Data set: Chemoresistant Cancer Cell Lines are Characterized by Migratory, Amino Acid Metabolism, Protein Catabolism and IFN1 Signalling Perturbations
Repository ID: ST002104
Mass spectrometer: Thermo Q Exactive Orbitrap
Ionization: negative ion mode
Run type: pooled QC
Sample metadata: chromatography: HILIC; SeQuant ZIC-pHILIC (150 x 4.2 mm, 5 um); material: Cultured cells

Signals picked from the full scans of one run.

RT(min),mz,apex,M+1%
14.41,205.009,7.5e5,-
14.41,399.948,7.4e5,-
14.41,421.931,6.3e5,-
14.41,655.028,4.5e5,-
14.41,234.046,4.2e5,-
14.41,114.027,4.0e5,-
14.42,188.020,2.2e6,16
14.42,330.963,1.8e6,-
14.42,292.924,1.4e6,-
14.42,210.002,1.4e6,-
14.42,332.916,1.1e6,-
14.42,127.001,9.5e5,-
14.42,256.926,9.3e5,-
14.42,268.963,8.4e5,-
14.42,310.934,8.3e5,-
14.42,249.995,7.1e5,-
14.42,293.985,6.6e5,-
14.42,258.942,6.0e5,-
14.42,470.870,5.9e5,-
14.42,520.909,5.6e5,-
14.42,438.071,5.3e5,-
14.42,355.959,5.0e5,-
14.42,134.884,4.7e5,-
14.42,125.024,4.4e5,-
14.42,132.886,4.2e5,-
14.42,247.039,4.1e5,-
14.42,403.082,4.1e5,-
14.44,245.027,3.1e6,-
14.44,142.996,2.1e6,-
14.44,203.017,1.6e6,-
14.44,263.038,1.4e6,-
14.44,224.999,1.4e6,-
14.44,223.020,1.3e6,-
14.44,285.020,1.1e6,-
14.44,134.876,1.0e6,-
14.44,315.967,1.0e6,-
14.44,328.984,9.9e5,-
14.44,282.008,8.0e5,-
14.44,166.039,7.0e5,-
14.44,219.048,6.1e5,-
14.44,173.006,5.9e5,-
14.44,308.981,5.5e5,-
14.44,392.964,5.4e5,-
14.44,276.007,4.6e5,-
14.44,254.997,4.4e5,-
14.44,212.000,4.2e5,-
14.44,224.973,4.1e5,-
14.45,94.925,3.3e6,-
14.45,143.035,3.0e6,-
14.45,352.945,1.3e6,-
14.45,171.027,8.0e5,-
14.45,99.006,6.9e5,-
14.45,398.888,6.2e5,-
14.45,505.912,6.0e5,-
14.45,149.033,5.8e5,-
14.45,304.939,5.3e5,-
14.45,288.991,4.9e5,-
14.45,294.068,4.8e5,-
14.45,139.001,4.7e5,-
14.45,388.921,4.6e5,-
14.45,154.996,4.3e5,-
14.45,132.851,4.2e5,-
14.45,267.961,4.1e5,-
14.47,381.100,1.6e6,-
14.47,498.818,1.3e6,-
14.47,176.044,1.2e6,-
14.47,206.988,1.0e6,-
14.47,128.035,1.0e6,-
14.47,413.961,8.0e5,-
14.47,194.988,7.3e5,-
14.47,188.009,6.6e5,-
14.47,519.924,6.3e5,-
14.47,417.077,6.0e5,-
14.47,183.027,5.9e5,-
14.47,111.006,5.2e5,-
14.47,321.080,4.7e5,-
14.47,461.954,4.3e5,-
14.47,219.003,4.1e5,-
14.47,212.054,4.1e5,-
14.47,85.029,3.9e5,-
14.48,116.972,3.1e6,-
14.48,149.045,1.2e6,-
14.48,127.051,1.2e6,-
14.48,329.979,1.2e6,-
14.48,239.011,7.6e5,-
14.48,563.888,6.8e5,-
14.48,532.926,5.4e5,-
14.48,387.973,5.2e5,-
14.48,497.943,4.9e5,-
14.48,258.996,4.8e5,-
14.48,350.883,4.5e5,-
14.48,280.978,4.1e5,-
14.50,367.104,1.4e6,-
14.50,391.952,8.1e5,-
14.50,515.884,6.1e5,-
14.51,245.997,3.0e6,-
14.51,392.854,3.0e6,-
14.51,285.989,2.7e6,-
14.51,176.993,1.4e6,-
14.51,330.880,1.3e6,-
14.51,118.969,1.2e6,-
14.51,435.943,1.1e6,-
14.51,457.926,1.1e6,-
14.51,343.947,8.7e5,-
14.51,220.957,8.2e5,-
14.51,541.907,7.0e5,-
14.51,322.000,5.7e5,-
14.51,334.125,5.5e5,-
14.51,320.095,5.4e5,-
14.51,130.969,4.3e5,-
14.51,448.943,4.3e5,-
14.51,599.864,4.1e5,-
14.51,284.983,4.0e5,-
14.53,158.043,3.4e6,-
14.53,202.033,2.9e6,-
14.53,351.961,2.3e6,-
14.53,220.918,1.4e6,-
14.53,237.984,7.5e5,-
14.53,183.491,7.2e5,-
14.53,200.054,6.9e5,-
14.53,198.975,6.8e5,-
14.54,224.015,1.4e6,-
14.54,303.955,1.1e6,-
14.54,389.971,8.8e5,-
14.54,215.011,8.4e5,-
14.54,471.919,5.5e5,-
14.54,412.014,5.5e5,-
14.54,212.021,5.4e5,-
14.54,305.953,4.7e5,-
14.56,564.789,1.3e6,-
14.56,197.991,1.0e6,-
14.56,361.914,7.2e5,-
14.56,332.877,5.0e5,-
14.56,259.091,5.0e5,-
14.56,104.954,4.5e5,-
14.56,123.061,4.3e5,-
14.57,180.025,2.9e6,-
14.57,140.033,1.9e6,-
14.57,367.989,1.7e6,-
14.57,434.023,1.4e6,-
14.57,253.914,1.4e6,-
14.57,508.121,1.3e6,-
14.57,369.986,1.0e6,-
14.57,561.968,9.1e5,-
14.57,535.944,7.7e5,-
14.57,518.005,6.7e5,-
14.57,214.996,6.6e5,-
14.57,222.915,6.6e5,-
14.57,493.901,6.4e5,-
14.57,491.980,5.8e5,-
14.57,467.878,5.7e5,-
14.57,583.949,5.7e5,-
14.57,463.922,4.4e5,-
14.57,469.097,3.9e5,-
14.57,407.960,3.8e5,-
14.59,456.005,2.3e6,17
14.59,412.040,1.7e6,-
14.59,429.982,1.5e6,-
14.59,251.917,1.2e6,-
14.59,513.962,1.0e6,-
14.59,713.472,8.8e5,53
14.59,539.985,8.3e5,-
14.59,657.122,8.2e5,-
14.59,255.912,8.2e5,-
14.59,387.937,7.9e5,-
14.59,264.908,5.9e5,-
14.59,445.897,5.9e5,-
14.59,405.963,5.3e5,-
14.59,468.128,5.2e5,-
14.59,389.017,5.1e5,-
14.59,184.490,4.7e5,-
14.59,154.027,4.5e5,-
14.59,679.106,4.4e5,-
14.59,416.860,4.3e5,-
14.60,458.825,2.7e6,-
14.60,477.987,1.6e6,-
14.60,272.088,1.5e6,-
14.60,157.036,1.3e6,-
14.60,460.823,1.0e6,-
14.60,467.955,1.0e6,-
14.60,409.919,9.3e5,-
14.60,530.103,7.5e5,-
14.60,515.959,6.9e5,-
14.60,604.782,4.9e5,-
14.60,431.978,4.8e5,-
14.60,247.901,4.7e5,-
14.60,215.060,4.7e5,-
14.62,288.887,3.1e6,-
14.62,407.998,2.8e6,-
14.62,366.031,2.1e6,-
14.62,354.858,1.9e6,-
14.62,178.006,1.5e6,-
14.62,465.957,1.4e6,-
14.62,102.957,1.1e6,-
14.62,409.995,1.1e6,-
14.62,180.965,4.8e5,-
14.62,197.001,4.6e5,-
14.62,339.932,4.5e5,-
14.62,255.950,4.2e5,-
14.62,175.828,4.1e5,-
